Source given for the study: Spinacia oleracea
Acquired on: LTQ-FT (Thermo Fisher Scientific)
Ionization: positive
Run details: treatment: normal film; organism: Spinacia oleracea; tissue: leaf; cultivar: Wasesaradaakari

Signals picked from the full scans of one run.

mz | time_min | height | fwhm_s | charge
1095.479 | 17.96 | 1.1e4 | 9 | -
312.108 | 17.99 | 1.8e4 | 9 | -
339.092 | 17.99 | 1.2e4 | 7 | -
425.278 | 17.99 | 9.6e3 | 33 | -
533.151 | 18.02 | 2.2e4 | 9 | -
614.306 | 18.02 | 1.1e4 | 11 | -
552.875 | 18.02 | 1.1e4 | 11 | -
791.545 | 18.02 | 9.6e3 | 5 | -
308.001 | 18.05 | 9.1e3 | 11 | -
394.909 | 18.05 | 8.5e3 | 18 | -
786.250 | 18.08 | 1.2e4 | 7 | -
1135.323 | 18.08 | 1.0e4 | 9 | -
425.259 | 18.08 | 8.9e3 | 33 | -
1120.732 | 18.08 | 8.9e3 | 63 | -
502.577 | 18.08 | 8.8e3 | 18 | -
502.564 | 18.17 | 9.4e3 | 16 | -
394.875 | 18.17 | 8.6e3 | 16 | -
236.184 | 18.23 | 1.9e4 | 7 | -
552.850 | 18.23 | 1.2e4 | 20 | -
309.998 | 18.23 | 1.1e4 | 14 | -
691.074 | 18.29 | 1.8e4 | 7 | -
695.949 | 18.29 | 1.1e4 | 9 | -
1105.673 | 18.32 | 1.0e4 | 20 | -
579.959 | 18.32 | 1.0e4 | 7 | -
268.082 | 18.35 | 2.7e4 | 11 | 1
308.001 | 18.35 | 1.0e4 | 18 | -
425.267 | 18.35 | 8.9e3 | 18 | -
691.035 | 18.38 | 1.4e4 | 9 | -
789.749 | 18.38 | 1.3e4 | 11 | -
394.888 | 18.38 | 9.6e3 | 9 | -
350.117 | 18.41 | 2.7e4 | 48 | -
691.049 | 18.41 | 1.6e4 | 18 | -
614.268 | 18.41 | 1.5e4 | 23 | -
674.143 | 18.41 | 1.4e4 | 7 | -
457.113 | 18.44 | 3.0e4 | 11 | 1
1123.681 | 18.47 | 1.3e4 | 99 | -
308.000 | 18.47 | 9.6e3 | 14 | -
249.206 | 18.47 | 8.5e3 | 24 | -
1118.725 | 18.50 | 3.2e4 | 216 | -
440.149 | 18.53 | 1.1e4 | 7 | -
818.273 | 18.56 | 1.8e4 | 8 | -
588.035 | 18.56 | 1.8e4 | 11 | -
591.172 | 18.56 | 1.4e4 | 10 | -
686.373 | 18.56 | 1.2e4 | 8 | -
686.039 | 18.59 | 2.4e4 | 7 | -
514.781 | 18.59 | 2.1e4 | 9 | -
587.892 | 18.59 | 1.0e4 | 9 | -
514.906 | 18.59 | 9.2e3 | 10 | -
588.178 | 18.62 | 3.1e4 | 6 | -
691.069 | 18.62 | 2.9e4 | 18 | -
614.287 | 18.62 | 2.8e4 | 15 | -
789.789 | 18.62 | 2.5e4 | 13 | -
588.321 | 18.62 | 2.4e4 | 9 | -
236.184 | 18.62 | 1.9e4 | 26 | -
1105.688 | 18.62 | 1.9e4 | 13 | -
502.596 | 18.62 | 1.6e4 | 9 | -
394.905 | 18.62 | 1.4e4 | 17 | -
460.711 | 18.62 | 1.3e4 | 11 | -
359.731 | 18.62 | 1.3e4 | 6 | -
368.572 | 18.62 | 1.2e4 | 9 | -
588.607 | 18.62 | 1.0e4 | 9 | -
266.233 | 18.62 | 1.0e4 | 61 | -
368.577 | 18.62 | 9.9e3 | 11 | -
539.576 | 18.62 | 9.7e3 | 6 | -
685.705 | 18.62 | 9.0e3 | 9 | -
269.798 | 18.62 | 8.5e3 | 15 | -
789.799 | 18.64 | 3.1e4 | 18 | -
811.920 | 18.64 | 3.1e4 | 131 | -
165.742 | 18.64 | 2.9e4 | 6 | -
394.907 | 18.64 | 2.5e4 | 19 | -
425.285 | 18.64 | 2.3e4 | 13 | -
1382.103 | 18.64 | 2.3e4 | 13 | -
685.873 | 18.64 | 2.3e4 | 14 | 3
345.495 | 18.64 | 2.3e4 | 6 | -
460.724 | 18.64 | 2.2e4 | 11 | -
502.604 | 18.64 | 2.2e4 | 11 | -
921.424 | 18.64 | 2.1e4 | 11 | -
1105.704 | 18.64 | 1.9e4 | 15 | -
588.464 | 18.64 | 1.7e4 | 8 | -
170.582 | 18.64 | 1.6e4 | 6 | -
368.582 | 18.64 | 1.3e4 | 11 | -
539.603 | 18.64 | 1.3e4 | 9 | 1
165.910 | 18.64 | 1.2e4 | 6 | -
345.545 | 18.64 | 1.1e4 | 7 | -
215.841 | 18.64 | 1.1e4 | 25 | -
170.416 | 18.64 | 1.1e4 | 6 | -
539.591 | 18.64 | 1.0e4 | 31 | -
269.800 | 18.64 | 1.0e4 | 17 | -
215.843 | 18.64 | 9.9e3 | 8 | -
179.869 | 18.64 | 9.7e3 | 6 | -
179.868 | 18.64 | 9.6e3 | 28 | -
298.109 | 18.64 | 9.1e3 | 18 | -
215.839 | 18.64 | 8.9e3 | 13 | -
359.726 | 18.64 | 8.7e3 | 12 | -
341.495 | 18.67 | 2.7e4 | 7 | 3
461.206 | 18.67 | 2.5e4 | 6 | -
614.278 | 18.67 | 2.3e4 | 16 | -
789.774 | 18.67 | 2.3e4 | 13 | -
552.849 | 18.67 | 1.7e4 | 9 | -
460.704 | 18.67 | 1.2e4 | 6 | -
345.537 | 18.67 | 1.1e4 | 9 | -
425.265 | 18.67 | 1.1e4 | 7 | -
541.281 | 18.67 | 1.0e4 | 13 | -
425.270 | 18.67 | 1.0e4 | 7 | -
573.314 | 18.69 | 2.5e4 | 11 | 1
801.246 | 18.69 | 1.5e4 | 16 | -
804.294 | 18.69 | 1.4e4 | 10 | -
394.922 | 18.69 | 9.3e3 | 11 | -
368.586 | 18.69 | 9.3e3 | 21 | -
1382.138 | 18.74 | 1.9e4 | 17 | -
921.447 | 18.77 | 1.7e4 | 23 | -
691.091 | 18.80 | 3.0e4 | 24 | -
614.306 | 18.80 | 3.0e4 | 27 | -
552.877 | 18.80 | 2.5e4 | 12 | -
789.815 | 18.80 | 2.2e4 | 19 | -
394.915 | 18.80 | 1.9e4 | 19 | -
460.731 | 18.80 | 1.7e4 | 19 | -
425.293 | 18.80 | 1.7e4 | 17 | -
1105.727 | 18.80 | 1.7e4 | 10 | -
368.589 | 18.80 | 1.2e4 | 15 | -
269.800 | 18.80 | 1.1e4 | 10 | -
700.359 | 18.80 | 9.6e3 | 7 | -
524.358 | 18.82 | 3.2e4 | 7 | 3
524.525 | 18.82 | 3.1e4 | 7 | -
344.134 | 18.82 | 2.1e4 | 10 | -
524.191 | 18.82 | 1.8e4 | 7 | -
699.609 | 18.82 | 1.7e4 | 7 | 2
460.713 | 18.82 | 1.6e4 | 7 | -
786.791 | 18.82 | 1.5e4 | 7 | -
215.843 | 18.82 | 1.0e4 | 19 | -
359.732 | 18.82 | 9.5e3 | 10 | -
406.165 | 18.85 | 2.7e4 | 32 | -
552.855 | 18.85 | 2.4e4 | 7 | -
789.778 | 18.85 | 2.2e4 | 13 | -
394.901 | 18.85 | 1.6e4 | 8 | -
657.215 | 18.85 | 1.6e4 | 7 | -
1127.313 | 18.85 | 1.5e4 | 7 | -
327.108 | 18.85 | 1.2e4 | 8 | -
269.803 | 18.85 | 8.9e3 | 10 | -
825.858 | 18.88 | 2.4e4 | 7 | 2
1139.656 | 18.91 | 1.5e4 | 26 | -
541.281 | 18.91 | 1.0e4 | 32 | -
204.090 | 18.94 | 1.3e4 | 6 | -
614.273 | 18.96 | 1.9e4 | 8 | -
460.708 | 18.96 | 1.1e4 | 10 | -
350.117 | 18.99 | 2.3e4 | 10 | -
614.288 | 19.02 | 1.6e4 | 9 | -
236.184 | 19.02 | 1.6e4 | 21 | -
626.214 | 19.02 | 1.4e4 | 7 | -
300.108 | 19.02 | 1.3e4 | 7 | -
425.281 | 19.02 | 1.2e4 | 14 | -
471.187 | 19.05 | 2.6e4 | 9 | -
1030.046 | 19.05 | 2.3e4 | 7 | -
1029.378 | 19.05 | 1.3e4 | 7 | -
350.117 | 19.08 | 2.3e4 | 11 | -
648.255 | 19.08 | 9.9e3 | 7 | -
308.001 | 19.08 | 9.6e3 | 36 | -
309.998 | 19.11 | 1.0e4 | 26 | -
473.202 | 19.14 | 1.1e4 | 20 | -
323.124 | 19.14 | 1.0e4 | 9 | -
614.857 | 19.20 | 2.5e4 | 7 | 2
951.264 | 19.20 | 1.5e4 | 11 | -
541.281 | 19.20 | 9.2e3 | 29 | -
828.053 | 19.23 | 1.5e4 | 12 | -
309.998 | 19.23 | 8.6e3 | 7 | -
614.265 | 19.26 | 2.6e4 | 16 | -
236.184 | 19.26 | 2.4e4 | 21 | -
593.697 | 19.26 | 1.9e4 | 14 | -
854.767 | 19.26 | 1.2e4 | 10 | -
539.587 | 19.26 | 1.0e4 | 25 | -
816.991 | 19.26 | 9.3e3 | 10 | -
691.047 | 19.29 | 2.6e4 | 18 | -
678.366 | 19.29 | 2.3e4 | 10 | -
552.843 | 19.29 | 2.2e4 | 14 | -
789.765 | 19.29 | 2.2e4 | 20 | -
593.947 | 19.29 | 2.0e4 | 12 | -
1382.051 | 19.29 | 1.7e4 | 18 | -
921.386 | 19.29 | 1.7e4 | 20 | -
425.264 | 19.29 | 1.7e4 | 22 | -
827.801 | 19.29 | 1.7e4 | 14 | -
602.494 | 19.29 | 1.6e4 | 8 | -
394.888 | 19.29 | 1.6e4 | 25 | -
1105.654 | 19.29 | 1.6e4 | 20 | -
502.587 | 19.29 | 1.5e4 | 20 | -
1048.720 | 19.29 | 1.5e4 | 9 | -
743.369 | 19.29 | 1.3e4 | 11 | -
460.702 | 19.29 | 1.3e4 | 23 | -
215.842 | 19.29 | 1.1e4 | 8 | -
368.563 | 19.29 | 1.0e4 | 29 | -
602.404 | 19.29 | 9.5e3 | 16 | -
614.277 | 19.32 | 3.3e4 | 14 | -
691.056 | 19.32 | 3.2e4 | 18 | -
552.851 | 19.32 | 2.8e4 | 12 | -
594.496 | 19.32 | 2.7e4 | 7 | -
594.897 | 19.32 | 2.2e4 | 9 | -
502.592 | 19.32 | 2.1e4 | 14 | -
678.223 | 19.32 | 2.1e4 | 9 | -
593.822 | 19.32 | 2.0e4 | 8 | -
425.272 | 19.32 | 2.0e4 | 14 | -
460.709 | 19.32 | 1.9e4 | 12 | -
